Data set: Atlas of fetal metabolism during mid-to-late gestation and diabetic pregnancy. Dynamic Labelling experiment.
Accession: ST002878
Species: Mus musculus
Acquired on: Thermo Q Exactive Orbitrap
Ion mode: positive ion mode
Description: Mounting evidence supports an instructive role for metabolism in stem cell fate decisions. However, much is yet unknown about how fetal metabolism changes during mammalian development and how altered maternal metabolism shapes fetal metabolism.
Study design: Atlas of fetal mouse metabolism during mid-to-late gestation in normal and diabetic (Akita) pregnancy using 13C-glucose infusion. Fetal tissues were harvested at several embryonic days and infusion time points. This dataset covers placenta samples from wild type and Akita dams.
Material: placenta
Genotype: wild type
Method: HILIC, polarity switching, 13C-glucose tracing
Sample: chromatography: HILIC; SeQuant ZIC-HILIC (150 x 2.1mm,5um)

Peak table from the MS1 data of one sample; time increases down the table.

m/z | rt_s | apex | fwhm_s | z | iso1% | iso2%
213.1478 | 1180 | 3.1e3 | 36 | - | - | -
95.0607 | 1183 | 5.7e4 | 26 | - | - | -
284.9196 | 1183 | 4.9e3 | 388 | - | - | -
171.1010 | 1183 | 4.1e3 | 65 | - | - | -
206.0666 | 1183 | 3.8e3 | 264 | - | - | -
344.2268 | 1183 | 3.7e3 | 33 | - | - | -
130.0320 | 1183 | 2.9e3 | 33 | - | - | -
379.8993 | 1183 | 2.9e3 | 36 | - | - | -
274.9433 | 1187 | 6.2e4 | 426 | - | - | -
374.9023 | 1187 | 5.7e4 | 506 | - | - | -
494.8477 | 1187 | 1.0e4 | 320 | - | - | -
124.0968 | 1187 | 4.4e3 | 219 | - | - | -
126.0544 | 1187 | 4.2e3 | 91 | - | - | -
201.1119 | 1187 | 3.2e3 | 39 | - | - | -
73.0653 | 1187 | 2.9e3 | 29 | - | - | -
378.8859 | 1187 | 2.5e3 | 62 | - | - | -
221.0167 | 1190 | 9.5e3 | 406 | - | - | -
213.1840 | 1190 | 3.5e3 | 62 | - | - | -
224.1271 | 1190 | 3.5e3 | 36 | - | - | -
209.1284 | 1190 | 3.3e3 | 65 | - | - | -
229.1431 | 1190 | 2.9e3 | 98 | - | - | -
188.1282 | 1193 | 3.9e3 | 65 | - | - | -
159.0649 | 1193 | 3.1e3 | 65 | - | - | -
112.0758 | 1197 | 7.1e3 | 46 | - | - | -
187.0964 | 1197 | 3.3e3 | 52 | - | - | -
370.1847 | 1197 | 3.0e3 | 39 | - | - | -
400.8814 | 1200 | 8.1e3 | 456 | - | - | -
362.0219 | 1200 | 4.0e3 | 29 | - | - | -
194.1366 | 1200 | 3.5e3 | 108 | - | - | -
213.1115 | 1200 | 3.3e3 | 39 | - | - | -
392.2862 | 1200 | 3.2e3 | 33 | - | - | -
299.9560 | 1200 | 3.0e3 | 39 | - | - | -
145.0186 | 1203 | 4.6e4 | 193 | - | - | -
146.1649 | 1203 | 1.1e4 | 774 | - | - | -
137.0247 | 1203 | 5.1e3 | 206 | - | - | -
99.0807 | 1203 | 4.8e3 | 134 | - | - | -
128.0818 | 1203 | 4.7e3 | 576 | - | - | -
353.9201 | 1203 | 4.6e3 | 33 | - | - | -
534.8397 | 1203 | 3.3e3 | 72 | - | - | -
232.1172 | 1203 | 2.7e3 | 46 | - | - | -
212.0750 | 1206 | 7.4e3 | 20 | - | - | -
84.0812 | 1206 | 4.4e3 | 219 | - | - | -
130.0497 | 1206 | 4.0e3 | 190 | - | - | -
212.0674 | 1206 | 3.6e3 | 46 | - | - | -
188.0916 | 1206 | 3.3e3 | 36 | - | - | -
191.1637 | 1206 | 2.6e3 | 33 | - | - | -
212.0756 | 1210 | 1.0e4 | 176 | - | - | -
85.0652 | 1210 | 3.3e3 | 121 | - | - | -
372.0321 | 1213 | 4.6e3 | 186 | - | - | -
356.8903 | 1213 | 3.3e3 | 16 | - | - | -
227.1266 | 1213 | 3.3e3 | 65 | - | - | -
259.9640 | 1213 | 3.2e3 | 46 | - | - | -
102.0132 | 1216 | 7.3e4 | 98 | - | - | -
338.8938 | 1216 | 9.8e3 | 347 | - | - | -
278.9145 | 1216 | 5.7e3 | 453 | - | - | -
585.9889 | 1216 | 5.5e3 | 410 | - | - | -
151.0751 | 1216 | 3.8e3 | 137 | - | - | -
516.8293 | 1216 | 3.4e3 | 26 | - | - | -
137.0595 | 1216 | 3.3e3 | 52 | - | - | -
431.8898 | 1216 | 2.8e3 | 29 | - | - | -
145.0186 | 1219 | 5.3e4 | 52 | - | - | -
178.9686 | 1219 | 9.3e3 | 284 | - | - | -
212.1299 | 1219 | 5.1e3 | 59 | - | - | -
366.8685 | 1219 | 3.9e3 | 26 | - | - | -
313.9328 | 1219 | 3.3e3 | 59 | - | - | -
250.8913 | 1219 | 3.1e3 | 55 | - | - | -
162.0758 | 1219 | 2.9e3 | 36 | - | - | -
126.0545 | 1223 | 4.5e3 | 46 | - | - | -
316.9119 | 1223 | 4.5e3 | 334 | - | - | -
156.1381 | 1223 | 4.2e3 | 513 | - | - | -
344.8860 | 1223 | 3.9e3 | 46 | - | - | -
388.2529 | 1223 | 3.6e3 | 39 | - | - | -
354.9088 | 1223 | 3.5e3 | 72 | - | - | -
116.9620 | 1223 | 3.4e3 | 84 | - | - | -
255.2309 | 1223 | 3.4e3 | 69 | - | - | -
440.8737 | 1223 | 2.8e3 | 23 | - | - | -
344.2268 | 1226 | 3.9e3 | 55 | - | - | -
138.0911 | 1226 | 3.2e3 | 29 | - | - | -
235.0745 | 1226 | 3.2e3 | 29 | - | - | -
144.0364 | 1226 | 3.1e3 | 16 | - | - | -
225.1840 | 1226 | 2.9e3 | 29 | - | - | -
172.1097 | 1226 | 2.4e3 | 20 | - | - | -
178.9858 | 1229 | 3.5e3 | 49 | - | - | -
198.9999 | 1229 | 3.2e3 | 111 | - | - | -
141.0543 | 1229 | 3.0e3 | 36 | - | - | -
220.9244 | 1233 | 3.8e3 | 78 | - | - | -
571.9498 | 1233 | 3.6e3 | 68 | - | - | -
227.2004 | 1233 | 3.4e3 | 88 | - | - | -
102.0132 | 1236 | 7.8e4 | 13 | - | - | -
567.9786 | 1236 | 3.9e3 | 180 | - | - | -
133.1010 | 1236 | 3.5e3 | 36 | - | - | -
222.9455 | 1236 | 3.5e3 | 46 | - | - | -
200.9383 | 1236 | 3.5e3 | 36 | - | - | -
298.9140 | 1236 | 3.4e3 | 75 | - | - | -
206.9426 | 1236 | 3.2e3 | 98 | - | - | -
296.9252 | 1239 | 5.8e4 | 503 | - | - | -
219.1739 | 1239 | 1.7e4 | 552 | - | - | -
112.0756 | 1239 | 7.5e3 | 13 | - | - | -
446.1664 | 1239 | 6.2e3 | 180 | - | - | -
224.1271 | 1239 | 4.0e3 | 52 | - | - | -
266.9138 | 1239 | 3.5e3 | 101 | - | - | -
271.2257 | 1239 | 3.3e3 | 26 | - | - | -
452.3199 | 1239 | 3.0e3 | 26 | - | - | -
438.8533 | 1239 | 3.0e3 | 75 | - | - | -
95.0607 | 1242 | 5.4e4 | 32 | - | - | -
212.1142 | 1242 | 9.7e3 | 271 | - | - | -
178.9558 | 1242 | 8.5e3 | 340 | - | - | -
276.9403 | 1242 | 5.8e3 | 274 | - | - | -
240.1702 | 1242 | 4.5e3 | 65 | - | - | -
370.1850 | 1242 | 3.4e3 | 26 | - | - | -
239.1320 | 1242 | 2.6e3 | 29 | - | - | -
297.9593 | 1246 | 2.3e4 | 440 | - | - | -
199.9969 | 1246 | 4.7e3 | 281 | - | - | -
171.1009 | 1246 | 3.5e3 | 33 | - | - | -
182.1173 | 1246 | 3.2e3 | 20 | - | - | -
393.9048 | 1246 | 3.0e3 | 33 | - | - | -
238.9344 | 1246 | 2.9e3 | 29 | - | - | -
251.0539 | 1249 | 1.0e4 | 413 | - | - | -
236.0809 | 1249 | 6.1e3 | 163 | - | - | -
234.0888 | 1249 | 5.8e3 | 196 | - | - | -
99.0443 | 1249 | 5.0e3 | 232 | - | - | -
213.1478 | 1249 | 3.5e3 | 32 | - | - | -
335.9437 | 1252 | 3.7e3 | 95 | - | - | -
140.0816 | 1252 | 2.8e3 | 36 | - | - | -
390.8760 | 1255 | 7.0e3 | 400 | - | - | -
174.1121 | 1255 | 3.8e3 | 39 | - | - | -
299.2572 | 1255 | 3.3e3 | 82 | - | - | -
110.1047 | 1255 | 3.1e3 | 55 | - | - | -
195.1128 | 1255 | 3.1e3 | 29 | - | - | -
170.0810 | 1259 | 3.3e3 | 81 | - | - | -
120.0556 | 1259 | 3.1e3 | 32 | - | - | -
179.9901 | 1262 | 1.6e4 | 423 | - | - | -
132.1017 | 1262 | 4.1e3 | 160 | - | - | -
476.8362 | 1262 | 4.0e3 | 153 | - | - | -
219.9824 | 1265 | 2.0e4 | 419 | - | - | -
253.1790 | 1265 | 4.2e3 | 160 | - | - | -
197.1167 | 1265 | 3.6e3 | 361 | - | - | -
212.3420 | 1265 | 2.9e3 | 33 | - | - | -
378.8991 | 1268 | 1.5e4 | 413 | - | - | -
656.2503 | 1268 | 9.1e3 | 147 | - | - | -
157.1221 | 1268 | 7.5e3 | 235 | - | - | -
101.0712 | 1268 | 4.8e3 | 193 | - | - | -
133.0970 | 1268 | 3.9e3 | 130 | - | - | -
454.8549 | 1268 | 3.8e3 | 82 | - | - | -
229.1431 | 1268 | 3.4e3 | 92 | - | - | -
140.1068 | 1268 | 3.1e3 | 39 | - | - | -
378.8863 | 1268 | 2.8e3 | 36 | - | - | -
95.0607 | 1272 | 4.8e4 | 16 | - | - | -
212.0780 | 1272 | 1.5e4 | 156 | - | - | -
162.0450 | 1272 | 1.1e4 | 196 | - | - | -
212.1271 | 1272 | 9.9e3 | 183 | - | - | -
212.0611 | 1272 | 8.1e3 | 163 | - | - | -
234.9667 | 1272 | 6.7e3 | 301 | - | - | -
223.9798 | 1272 | 4.8e3 | 370 | - | - | -
212.0659 | 1272 | 3.7e3 | 32 | - | - | -
126.0544 | 1272 | 3.5e3 | 32 | - | - | -
298.9141 | 1272 | 3.1e3 | 95 | - | - | -
136.0213 | 1275 | 4.4e4 | 81 | - | - | -
416.8708 | 1275 | 8.9e3 | 320 | - | - | -
545.9971 | 1275 | 8.0e3 | 277 | - | - | -
140.0704 | 1275 | 5.6e3 | 294 | - | - | -
141.0656 | 1275 | 4.9e3 | 526 | - | - | -
222.9455 | 1275 | 3.5e3 | 68 | - | - | -
334.9600 | 1275 | 3.4e3 | 16 | - | - | -
261.1589 | 1275 | 2.7e3 | 23 | - | - | -
445.1635 | 1278 | 3.1e4 | 235 | - | - | -
351.9364 | 1278 | 2.4e4 | 390 | - | - | -
452.8793 | 1278 | 1.2e4 | 460 | - | - | -
538.8374 | 1278 | 5.3e3 | 284 | - | - | -
340.9148 | 1278 | 3.6e3 | 179 | - | - | -
85.0652 | 1278 | 3.0e3 | 23 | - | - | -
98.0967 | 1278 | 2.9e3 | 39 | - | - | -
130.0320 | 1278 | 2.5e3 | 49 | - | - | -
212.1112 | 1281 | 1.5e4 | 222 | - | - | -
209.0683 | 1281 | 1.5e4 | 383 | - | - | -
199.9801 | 1281 | 1.0e4 | 235 | - | - | -
143.0701 | 1281 | 5.4e3 | 216 | - | - | -
198.1234 | 1281 | 4.9e3 | 327 | - | - | -
237.0760 | 1281 | 4.1e3 | 68 | - | - | -
262.1428 | 1281 | 3.6e3 | 36 | - | - | -
279.1004 | 1281 | 3.5e3 | 68 | - | - | -
193.0944 | 1285 | 6.5e4 | 506 | - | - | -
78.0135 | 1285 | 1.1e4 | 219 | - | - | -
450.0093 | 1285 | 8.7e3 | 304 | - | - | -
184.0965 | 1285 | 3.3e3 | 65 | - | - | -
229.1068 | 1285 | 2.8e3 | 68 | - | - | -
201.1228 | 1285 | 2.7e3 | 39 | - | - | -
156.9865 | 1288 | 1.3e4 | 252 | - | - | -
112.0758 | 1288 | 9.1e3 | 75 | - | - | -
260.9425 | 1288 | 6.6e3 | 225 | - | - | -
127.0501 | 1288 | 6.3e3 | 314 | - | - | -
394.8889 | 1288 | 5.2e3 | 261 | - | - | -
186.0452 | 1288 | 4.9e3 | 357 | - | - | -
152.0703 | 1288 | 4.6e3 | 160 | - | - | -
235.0746 | 1288 | 3.9e3 | 46 | - | - | -
188.1282 | 1288 | 3.5e3 | 105 | - | - | -
418.8917 | 1288 | 3.4e3 | 42 | - | - | -
158.0962 | 1288 | 3.0e3 | 19 | - | - | -
453.8713 | 1291 | 7.5e3 | 114 | - | - | -
234.9510 | 1291 | 6.6e3 | 271 | - | - | -
